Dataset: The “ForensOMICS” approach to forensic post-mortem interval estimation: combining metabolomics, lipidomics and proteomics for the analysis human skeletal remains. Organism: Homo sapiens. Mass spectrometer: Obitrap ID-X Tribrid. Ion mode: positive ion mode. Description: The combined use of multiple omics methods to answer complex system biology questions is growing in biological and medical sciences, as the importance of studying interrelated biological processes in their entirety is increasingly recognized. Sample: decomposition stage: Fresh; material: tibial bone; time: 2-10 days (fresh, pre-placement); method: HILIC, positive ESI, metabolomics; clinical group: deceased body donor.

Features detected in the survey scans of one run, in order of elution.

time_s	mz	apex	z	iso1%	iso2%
180	322.1364	8.6e4	-	-	-
180	257.1487	8.2e4	-	-	-
180	518.0806	7.9e4	-	-	-
180	973.5996	7.8e4	1	71	-
180	245.2215	7.7e4	-	-	-
180	729.5896	7.6e4	-	-	-
180	496.4194	7.6e4	-	-	-
180	524.4503	7.3e4	-	-	-
180	242.1741	7.3e4	-	-	-
180	614.4818	6.9e4	-	-	-
180	321.1527	6.8e4	-	-	-
180	358.2073	6.8e4	-	-	-
180	578.7453	6.7e4	-	-	-
180	371.2395	6.4e4	-	-	-
180	865.5941	6.4e4	-	-	-
180	510.3173	6.4e4	-	-	-
180	218.2106	6.4e4	-	-	-
180	699.1036	6.3e4	-	-	-
180	584.4713	6.2e4	-	-	-
180	517.8296	6.1e4	-	-	-
180	685.5633	6.1e4	-	-	-
180	264.1312	6.1e4	-	-	-
180	453.7841	5.9e4	-	-	-
180	837.0877	5.6e4	-	-	-
180	178.1219	5.5e4	-	-	-
180	149.0955	5.4e4	-	-	-
180	274.2003	5.3e4	-	-	-
180	641.7396	5.3e4	-	-	-
180	143.0810	5.2e4	-	-	-
180	828.5147	5.1e4	-	-	-
180	484.3783	5.0e4	-	-	-
180	324.1152	4.9e4	-	-	-
180	256.1283	4.8e4	-	-	-
180	672.4073	4.7e4	-	-	-
180	745.5839	4.7e4	-	-	-
180	600.4667	4.6e4	-	-	-
180	760.4601	4.4e4	-	-	-
180	909.6213	4.4e4	-	-	-
180	735.0204	4.3e4	-	-	-
180	217.1046	4.2e4	-	-	-
181	789.6102	4.6e4	-	-	-
182	685.4308	4.9e4	-	-	-
182	304.1279	4.7e4	-	-	-
182	597.5115	4.1e4	-	-	-
183	243.1694	2.1e5	-	-	-
183	323.1313	1.2e5	-	-	-
183	286.2001	8.4e4	-	-	-
183	301.1495	6.9e4	-	-	-
183	131.1173	6.1e4	-	-	-
183	359.2029	5.2e4	-	-	-
183	116.0701	5.2e4	-	-	-
183	156.1125	1.9e5	-	-	-
183	699.7723	4.9e4	-	-	-
184	371.3262	2.7e5	1	22	-
184	703.5727	2.5e5	1	46	-
184	701.5575	6.8e4	-	-	-
184	398.3115	4.6e4	-	-	-
185	340.2585	3.0e5	1	23	-
185	449.1996	9.6e4	-	-	-
185	406.2050	4.9e4	-	-	-
185	217.1538	4.7e4	-	-	-
185	420.2210	1.1e5	-	-	-
185	394.2053	8.7e4	-	-	-
185	372.2234	7.3e4	-	-	-
185	449.2384	7.1e4	-	-	-
185	355.1966	7.0e4	-	-	-
185	384.2233	5.9e4	-	-	-
185	398.2388	5.6e4	-	-	-
185	245.1486	5.1e4	-	-	-
185	312.1542	4.2e4	-	-	-
186	325.1859	2.0e5	1	16	-
186	154.0969	1.6e5	-	-	-
186	136.1115	1.5e5	-	-	-
186	211.1069	1.2e5	-	-	-
186	472.2752	8.5e4	-	-	-
186	383.2396	6.9e4	-	-	-
186	395.1913	6.6e4	-	-	-
186	322.1367	5.9e4	-	-	-
186	335.1314	5.4e4	-	-	-
186	423.1842	5.3e4	-	-	-
186	310.1368	5.1e4	-	-	-
186	229.1902	4.4e4	-	-	-
186	300.1543	2.4e5	1	17	-
186	427.2176	2.4e5	1	20	-
186	367.1969	8.8e4	-	-	-
186	421.2050	8.2e4	-	-	-
186	313.1495	5.7e4	-	-	-
186	269.1121	4.6e4	-	-	-
187	265.1149	2.8e5	1	10	-
187	578.3362	2.2e5	1	29	-
187	288.1907	2.0e5	-	-	-
187	622.3622	1.6e5	1	26	-
187	749.3666	1.6e5	1	39	-
187	529.2228	1.5e5	1	24	-
187	399.2228	1.1e5	-	-	-
187	335.1680	1.1e5	-	-	-
187	666.3885	1.0e5	1	34	-
187	523.2146	9.9e4	-	-	-
187	296.1594	8.4e4	-	-	-
187	710.4142	7.7e4	1	54	-
